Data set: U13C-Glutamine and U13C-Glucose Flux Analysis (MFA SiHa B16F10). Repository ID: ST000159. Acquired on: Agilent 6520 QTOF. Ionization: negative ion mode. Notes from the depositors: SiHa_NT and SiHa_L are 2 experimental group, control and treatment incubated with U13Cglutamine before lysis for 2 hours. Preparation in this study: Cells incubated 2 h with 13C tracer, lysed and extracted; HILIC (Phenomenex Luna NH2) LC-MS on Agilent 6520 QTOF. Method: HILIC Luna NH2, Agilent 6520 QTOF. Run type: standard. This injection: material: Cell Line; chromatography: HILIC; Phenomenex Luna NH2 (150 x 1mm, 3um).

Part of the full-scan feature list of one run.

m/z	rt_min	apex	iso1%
463.275	20.98	1.3e3	-
348.923	20.98	1.1e3	-
420.234	20.98	9.3e2	-
708.778	20.98	9.2e2	-
196.998	21.00	1.7e3	-
256.965	21.00	1.4e3	-
260.922	21.00	1.3e3	-
447.275	21.00	1.2e3	-
350.917	21.00	1.0e3	-
220.070	21.00	9.9e2	-
329.030	21.01	1.6e3	-
270.949	21.01	1.4e3	-
382.556	21.01	1.0e3	-
289.061	21.01	1.0e3	-
379.919	21.01	9.3e2	-
361.195	21.03	1.5e3	-
116.970	21.03	1.1e3	-
489.295	21.03	1.1e3	-
400.870	21.03	1.1e3	-
209.074	21.03	1.1e3	-
431.838	21.05	1.9e3	-
550.771	21.05	1.7e3	-
330.909	21.05	1.4e3	-
289.066	21.05	1.1e3	-
296.086	21.05	9.9e2	-
211.081	21.06	1.2e3	-
314.891	21.06	1.1e3	-
399.869	21.08	2.2e3	-
275.885	21.08	1.6e3	-
735.765	21.08	9.5e2	-
329.035	21.10	1.6e3	-
233.045	21.10	1.4e3	-
208.942	21.10	1.3e3	-
760.770	21.10	1.0e3	-
403.562	21.10	9.4e2	-
433.281	21.11	1.1e3	-
297.032	21.11	1.0e3	-
444.957	21.11	9.3e2	-
373.871	21.11	9.2e2	-
214.918	21.13	2.3e3	-
177.043	21.13	2.2e3	-
478.845	21.13	1.2e3	-
217.109	21.13	1.0e3	-
330.913	21.15	1.1e3	-
551.820	21.16	1.4e3	-
318.516	21.16	1.2e3	-
435.978	21.16	1.0e3	-
358.001	21.16	9.8e2	-
316.931	21.16	9.3e2	-
208.938	21.18	1.3e3	-
288.956	21.18	1.1e3	-
248.978	21.18	1.0e3	-
442.876	21.20	1.7e3	-
233.053	21.21	1.2e3	-
211.079	21.21	1.2e3	-
492.810	21.21	1.0e3	-
319.892	21.23	1.1e3	-
489.298	21.25	9.4e2	-
348.919	21.26	1.1e3	-
209.070	21.26	1.1e3	-
193.059	21.28	2.3e3	-
408.889	21.28	9.5e2	-
491.811	21.30	1.2e3	-
318.156	21.31	1.3e3	-
358.001	21.31	1.1e3	-
512.948	21.31	1.0e3	-
361.192	21.33	1.5e3	-
672.754	21.33	1.2e3	-
404.235	21.33	1.1e3	-
607.387	21.33	1.1e3	-
595.795	21.35	1.8e3	-
286.917	21.35	1.5e3	-
314.896	21.35	9.6e2	-
259.928	21.36	2.1e3	-
491.806	21.36	1.5e3	-
360.941	21.36	1.4e3	-
400.872	21.36	1.3e3	-
348.924	21.36	1.1e3	-
320.889	21.36	9.3e2	-
519.334	21.38	9.8e2	-
614.786	21.38	9.5e2	-
433.283	21.41	1.1e3	-
235.923	21.41	9.5e2	-
607.379	21.41	9.4e2	-
192.076	21.43	2.2e3	-
340.982	21.43	1.1e3	-
581.820	21.45	9.4e2	-
314.985	21.45	9.2e2	-
313.991	21.46	9.7e2	-
489.293	21.46	9.6e2	-
432.266	21.48	2.2e3	-
196.997	21.48	2.1e3	-
138.938	21.48	1.5e3	-
461.291	21.48	1.3e3	-
350.919	21.48	9.9e2	-
263.102	21.50	1.5e3	-
318.515	21.51	1.6e3	-
437.974	21.51	1.6e3	-
400.865	21.51	1.3e3	-
277.125	21.51	1.3e3	-
459.307	21.51	1.1e3	-
377.188	21.53	1.2e3	-
492.804	21.53	1.1e3	-
476.309	21.55	1.0e3	-
217.106	21.55	9.7e2	-
492.810	21.56	9.9e2	-
270.943	21.58	1.4e3	-
372.967	21.58	1.4e3	-
334.149	21.58	1.3e3	-
263.111	21.58	1.1e3	-
260.923	21.60	1.9e3	-
295.891	21.60	1.3e3	-
551.813	21.60	9.8e2	-
358.002	21.61	1.1e3	-
304.171	21.61	1.0e3	-
459.834	21.61	9.8e2	-
596.820	21.63	2.0e3	-
297.030	21.63	9.8e2	-
447.277	21.65	1.1e3	-
433.283	21.65	9.3e2	-
494.941	21.66	1.2e3	48
408.886	21.66	1.0e3	-
880.020	21.66	9.6e2	-
340.902	21.66	9.6e2	-
598.826	21.66	9.4e2	-
275.885	21.68	1.7e3	-
208.937	21.68	1.3e3	-
209.075	21.70	9.3e2	-
137.942	21.71	1.9e3	-
361.194	21.71	1.5e3	-
449.290	21.71	1.4e3	-
638.031	21.71	1.0e3	-
314.894	21.71	9.8e2	-
294.990	21.71	9.6e2	-
554.824	21.73	1.6e3	-
448.992	21.73	1.4e3	-
273.016	21.73	1.2e3	-
340.982	21.75	1.0e3	-
595.805	21.76	1.4e3	-
158.934	21.76	9.4e2	-
177.044	21.78	1.8e3	-
583.968	21.78	1.8e3	-
276.881	21.78	1.4e3	-
548.949	21.78	1.1e3	-
433.290	21.78	1.1e3	-
587.941	21.78	1.0e3	-
408.016	21.78	9.9e2	-
504.002	21.81	1.9e3	-
438.948	21.81	1.1e3	-
661.946	21.81	1.1e3	-
304.173	21.81	1.0e3	-
78.963	21.81	1.0e3	-
320.889	21.81	9.9e2	-
254.913	21.83	1.2e3	-
175.959	21.83	9.7e2	-
448.004	21.85	1.9e3	-
684.791	21.85	1.1e3	-
551.814	21.85	1.1e3	-
314.982	21.85	1.0e3	-
516.832	21.85	1.0e3	-
184.990	21.86	1.2e3	-
158.929	21.86	1.0e3	-
196.909	21.88	2.1e3	-
444.953	21.88	1.4e3	31
377.190	21.88	1.2e3	-
288.956	21.88	1.2e3	-
255.235	21.88	9.8e2	-
276.884	21.90	1.6e3	-
549.950	21.90	1.1e3	-
461.292	21.90	1.0e3	-
379.913	21.96	1.4e3	-
623.826	21.96	1.1e3	-
880.022	21.98	1.1e3	-
177.041	22.00	1.9e3	-
494.937	22.00	1.3e3	-
372.973	22.00	1.1e3	-
372.966	22.01	1.4e3	-
272.948	22.01	9.4e2	-
475.307	22.03	1.4e3	-
275.888	22.03	1.3e3	-
638.031	22.03	1.0e3	-
178.990	22.05	9.3e2	-
235.115	22.06	1.0e3	-
271.099	22.08	1.5e3	-
554.826	22.08	1.4e3	-
318.517	22.08	1.4e3	-
684.791	22.08	1.0e3	52
537.810	22.10	1.5e3	-
551.822	22.10	1.4e3	-
595.799	22.10	1.4e3	-
701.803	22.10	1.1e3	-
521.847	22.10	1.0e3	-
202.058	22.10	9.9e2	-
614.788	22.11	1.1e3	-
699.800	22.13	1.2e3	-
340.903	22.13	1.1e3	-
416.269	22.15	1.5e3	-
184.990	22.15	1.3e3	-
270.944	22.16	1.5e3	-
319.892	22.16	1.3e3	-
356.003	22.16	1.1e3	-
983.008	22.16	1.0e3	-
291.107	22.18	1.4e3	-
683.791	22.18	1.4e3	-
285.097	22.20	2.1e3	-
168.967	22.20	1.1e3	-
684.793	22.20	1.0e3	-
198.956	22.21	9.3e2	-
318.152	22.23	1.3e3	-
562.843	22.23	1.0e3	-
348.920	22.23	1.0e3	-
208.072	22.25	2.3e3	-
291.104	22.25	1.4e3	-
214.918	22.26	2.3e3	-
191.023	22.26	1.9e3	-
390.967	22.26	1.8e3	-
340.983	22.28	1.1e3	-
209.071	22.28	9.9e2	-
598.826	22.30	1.0e3	-
551.819	22.31	1.3e3	-
561.813	22.31	1.1e3	-
208.939	22.31	9.5e2	-
595.799	22.33	1.5e3	-
475.305	22.33	1.2e3	-
270.945	22.33	1.2e3	-
459.832	22.33	1.0e3	-
473.292	22.35	1.2e3	-
235.115	22.35	1.1e3	-
317.894	22.36	1.5e3	-
271.095	22.36	1.2e3	-
191.025	22.38	1.6e3	-
672.754	22.38	9.7e2	-
348.920	22.38	9.4e2	-
417.880	22.38	9.2e2	-
362.904	22.40	9.9e2	-
623.822	22.40	9.8e2	-
319.892	22.41	1.4e3	-
621.828	22.41	1.3e3	-
494.940	22.41	1.2e3	42
202.060	22.41	1.0e3	-
345.018	22.43	1.8e3	-
838.745	22.43	1.2e3	-
581.815	22.43	1.2e3	-
350.919	22.43	1.0e3	-
320.889	22.45	1.3e3	-
317.900	22.45	1.1e3	-
286.917	22.45	1.1e3	-
138.939	22.46	1.6e3	-
334.148	22.46	1.3e3	-
655.797	22.48	1.9e3	-
254.912	22.48	1.3e3	-
459.837	22.48	1.2e3	-
330.908	22.48	1.1e3	-
314.891	22.51	1.1e3	-
595.806	22.53	1.7e3	-
492.801	22.53	1.2e3	-
175.959	22.53	1.0e3	-
330.912	22.53	1.0e3	-
581.822	22.55	1.2e3	-
176.940	22.55	1.1e3	-
285.103	22.56	2.3e3	-
560.810	22.56	2.3e3	-
209.070	22.56	9.3e2	-
271.100	22.58	1.5e3	-
340.902	22.58	1.4e3	-
291.107	22.58	1.2e3	-
198.957	22.58	1.0e3	-
372.972	22.60	1.4e3	-
460.971	22.60	1.1e3	-
285.098	22.61	2.0e3	-
492.808	22.61	1.1e3	-
235.925	22.61	9.6e2	-
623.827	22.63	1.2e3	-
317.900	22.63	1.1e3	-
317.894	22.65	1.3e3	-
318.516	22.65	1.3e3	-
448.992	22.65	1.2e3	-
356.003	22.65	1.0e3	-
551.823	22.66	1.2e3	-
624.824	22.66	9.7e2	-
562.839	22.66	9.6e2	-
559.812	22.68	1.2e3	-
582.951	22.68	1.2e3	-
277.127	22.68	1.2e3	-
417.873	22.68	9.7e2	-
444.954	22.70	1.4e3	-
78.963	22.70	9.7e2	-
443.023	22.71	2.0e3	36
464.003	22.71	1.5e3	-
158.931	22.71	1.0e3	-
252.928	22.73	1.6e3	-
314.887	22.73	1.4e3	-
340.908	22.73	1.2e3	-
523.989	22.75	1.5e3	-
538.948	22.76	1.4e3	-
382.907	22.76	9.5e2	-
621.827	22.78	1.7e3	-
276.883	22.78	1.5e3	-
521.851	22.78	1.4e3	59
684.789	22.78	1.4e3	-
519.988	22.78	1.2e3	-
276.930	22.78	1.2e3	-
982.998	22.78	1.0e3	-
543.855	22.78	9.5e2	-
194.937	22.80	2.2e3	-
475.299	22.80	9.9e2	-
390.871	22.80	9.8e2	-
372.968	22.81	1.4e3	-
742.760	22.81	1.2e3	-
362.904	22.81	9.9e2	-
317.896	22.83	1.4e3	-
254.913	22.83	1.2e3	-
683.793	22.85	1.7e3	-
726.791	22.85	1.0e3	53
192.072	22.88	1.5e3	-
432.265	22.90	1.6e3	-
438.899	22.91	1.1e3	-
195.040	22.93	2.1e3	-
358.002	22.93	1.3e3	-
293.048	22.93	9.5e2	-
604.816	22.95	1.2e3	-
254.911	22.95	1.2e3	-
340.983	22.95	1.1e3	-
318.155	22.96	1.3e3	-
362.905	22.96	1.1e3	-
374.856	22.98	1.1e3	-
598.824	22.98	1.0e3	-
708.777	22.98	9.7e2	-
208.073	23.00	2.1e3	-
270.944	23.00	1.2e3	-
435.974	23.00	9.9e2	-
297.031	23.00	9.8e2	-
330.907	23.03	1.3e3	-
196.998	23.05	2.0e3	-
265.007	23.05	1.9e3	-
277.124	23.06	1.3e3	-
400.867	23.08	1.6e3	-
254.914	23.08	1.2e3	-
716.764	23.08	1.1e3	-
285.102	23.10	2.3e3	-
233.051	23.10	1.4e3	-
320.888	23.10	1.3e3	-
372.969	23.11	1.4e3	-
551.818	23.11	1.2e3	-
377.190	23.11	1.0e3	-
379.912	23.13	1.9e3	-
597.826	23.13	1.5e3	-
426.031	23.13	9.6e2	-
313.989	23.13	9.5e2	-
837.748	23.15	9.3e2	-
256.964	23.16	1.2e3	-
550.767	23.16	1.0e3	-
604.819	23.16	9.7e2	50
761.769	23.18	1.7e3	-
422.870	23.18	9.4e2	-
319.889	23.20	1.5e3	-
516.825	23.20	1.4e3	-
475.037	23.20	9.7e2	-
812.750	23.20	9.4e2	-
285.097	23.21	2.1e3	25
334.148	23.21	1.4e3	-
116.968	23.21	1.3e3	-
443.873	23.21	9.7e2	-
208.072	23.25	2.0e3	-
192.073	23.25	1.7e3	-
581.815	23.25	1.3e3	-
544.851	23.26	1.3e3	-
516.833	23.26	1.2e3	-
168.969	23.26	1.1e3	-
448.989	23.26	1.1e3	-
313.901	23.26	1.1e3	-
276.932	23.26	1.0e3	-
362.900	23.26	1.0e3	-
209.073	23.26	9.5e2	-
390.969	23.28	2.1e3	-
444.955	23.28	1.5e3	-
350.922	23.28	1.2e3	-
561.818	23.28	1.1e3	-
593.779	23.28	1.0e3	-
194.940	23.30	2.3e3	-
340.906	23.31	1.2e3	-
146.031	23.31	1.1e3	-
550.776	23.31	1.0e3	-
422.863	23.31	9.4e2	-
381.909	23.35	1.1e3	-
176.948	23.35	9.9e2	-
630.796	23.38	1.1e3	-
435.979	23.38	9.6e2	-
538.809	23.38	9.4e2	-
595.798	23.40	1.7e3	-
295.894	23.40	1.4e3	-
254.914	23.40	1.2e3	-
786.764	23.41	1.0e3	-
358.885	23.41	9.5e2	-
576.822	23.41	9.3e2	-
256.963	23.43	1.1e3	-
330.912	23.43	1.1e3	-
276.932	23.43	1.0e3	-
708.784	23.43	9.5e2	-
432.264	23.45	1.1e3	-
